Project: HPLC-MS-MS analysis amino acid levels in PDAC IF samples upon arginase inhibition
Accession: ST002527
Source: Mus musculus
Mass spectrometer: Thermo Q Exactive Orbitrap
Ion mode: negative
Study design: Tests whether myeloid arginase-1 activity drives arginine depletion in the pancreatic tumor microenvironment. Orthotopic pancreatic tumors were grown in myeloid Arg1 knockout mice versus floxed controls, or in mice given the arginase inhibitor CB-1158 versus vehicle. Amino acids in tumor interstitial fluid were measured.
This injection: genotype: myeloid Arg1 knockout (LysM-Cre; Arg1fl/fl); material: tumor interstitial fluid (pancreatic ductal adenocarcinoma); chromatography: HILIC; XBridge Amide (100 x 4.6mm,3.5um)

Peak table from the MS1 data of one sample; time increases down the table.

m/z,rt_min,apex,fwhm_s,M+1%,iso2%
125.066,8.59,9.6e4,8,-,-
344.033,8.59,8.1e4,10,-,-
220.083,8.59,6.2e4,44,-,-
326.111,8.59,5.0e4,19,-,-
132.972,8.61,6.9e5,7,-,-
133.007,8.61,5.5e5,17,-,-
380.165,8.61,4.7e5,10,-,-
133.023,8.61,3.4e5,23,-,-
115.040,8.61,2.5e5,17,-,-
72.009,8.61,2.0e5,14,-,-
75.013,8.61,1.0e5,10,-,-
168.043,8.61,7.7e4,10,-,-
452.154,8.61,6.3e4,11,-,-
116.025,8.61,6.3e4,21,-,-
189.088,8.61,6.1e4,10,-,-
88.635,8.61,5.6e4,11,-,-
112.023,8.61,5.1e4,30,-,-
346.127,8.64,4.4e5,11,-,-
256.236,8.64,2.6e5,102,-,-
398.120,8.64,1.8e5,13,-,-
414.094,8.64,1.8e5,13,-,-
133.733,8.64,1.7e5,9,-,-
123.057,8.64,1.2e5,17,-,-
299.101,8.64,1.2e5,9,-,-
79.031,8.64,7.7e4,10,-,-
171.078,8.64,7.7e4,30,-,-
152.996,8.64,5.7e4,21,-,-
121.032,8.64,4.7e4,23,-,-
114.970,8.64,3.7e4,17,-,-
72.993,8.66,6.9e5,19,-,-
170.053,8.66,4.2e5,11,-,-
390.117,8.66,2.8e5,10,-,-
132.304,8.66,2.5e5,10,-,-
133.731,8.66,2.4e5,16,-,-
244.023,8.66,2.4e5,13,-,-
373.150,8.66,1.7e5,9,-,-
128.030,8.66,1.5e5,7,-,-
146.871,8.66,1.5e5,10,-,-
145.228,8.66,1.4e5,10,-,-
145.225,8.66,6.7e4,9,-,-
224.086,8.66,5.2e4,8,-,-
116.047,8.68,8.0e5,13,-,-
275.021,8.68,6.2e5,9,-,-
409.163,8.68,4.1e5,9,-,-
168.028,8.68,4.1e5,11,-,-
132.694,8.68,4.1e5,17,-,-
228.049,8.68,3.6e5,10,-,-
164.039,8.68,3.6e5,11,-,-
133.334,8.68,2.6e5,19,-,-
274.025,8.68,2.1e5,7,-,-
146.414,8.68,1.9e5,10,-,-
337.059,8.68,1.5e5,14,-,-
118.054,8.68,1.4e5,16,-,-
267.072,8.68,1.4e5,11,-,-
441.105,8.68,1.3e5,9,-,-
253.217,8.68,1.2e5,122,-,-
89.015,8.68,1.2e5,31,-,-
329.072,8.68,8.7e4,11,-,-
129.032,8.68,7.3e4,16,-,-
157.087,8.68,5.6e4,11,-,-
60.020,8.68,5.4e4,16,-,-
147.043,8.71,7.7e5,11,-,-
331.128,8.71,5.9e5,9,15,-
133.175,8.71,5.8e5,7,-,-
132.997,8.71,4.5e5,20,-,-
315.081,8.71,4.3e5,9,14,-
331.055,8.71,3.8e5,9,-,-
151.056,8.71,3.4e5,11,-,-
281.249,8.71,3.2e5,112,30,-
132.855,8.71,2.8e5,17,-,-
145.678,8.71,2.6e5,11,-,-
184.002,8.71,2.2e5,11,-,-
293.099,8.71,2.1e5,9,-,-
146.417,8.71,2.0e5,8,-,-
100.040,8.71,1.2e5,13,-,-
425.131,8.71,9.0e4,10,-,-
159.011,8.71,9.0e4,14,-,-
132.995,8.73,4.0e5,7,-,-
308.992,8.73,3.4e5,10,-,-
134.049,8.73,3.4e5,11,-,-
132.999,8.73,2.2e5,10,-,-
107.066,8.73,1.9e5,10,-,-
92.035,8.73,1.6e5,43,-,-
236.988,8.73,1.4e5,14,-,-
89.034,8.73,1.2e5,20,-,-
227.202,8.73,7.0e4,40,-,-
204.004,8.73,6.5e4,7,-,-
389.133,8.75,7.2e5,8,12,-
156.028,8.75,1.8e5,13,-,-
143.072,8.75,1.2e5,94,-,-
314.097,8.75,1.2e5,7,-,-
330.071,8.75,1.0e5,8,-,-
272.054,8.75,9.0e4,8,-,-
269.212,8.75,7.3e4,81,-,-
128.339,8.75,5.3e4,11,-,-
147.069,8.75,5.3e4,10,-,-
493.109,8.75,4.9e4,6,-,-
193.035,8.78,7.2e5,11,11,-
145.056,8.78,4.3e5,13,-,-
471.152,8.78,3.2e5,8,-,-
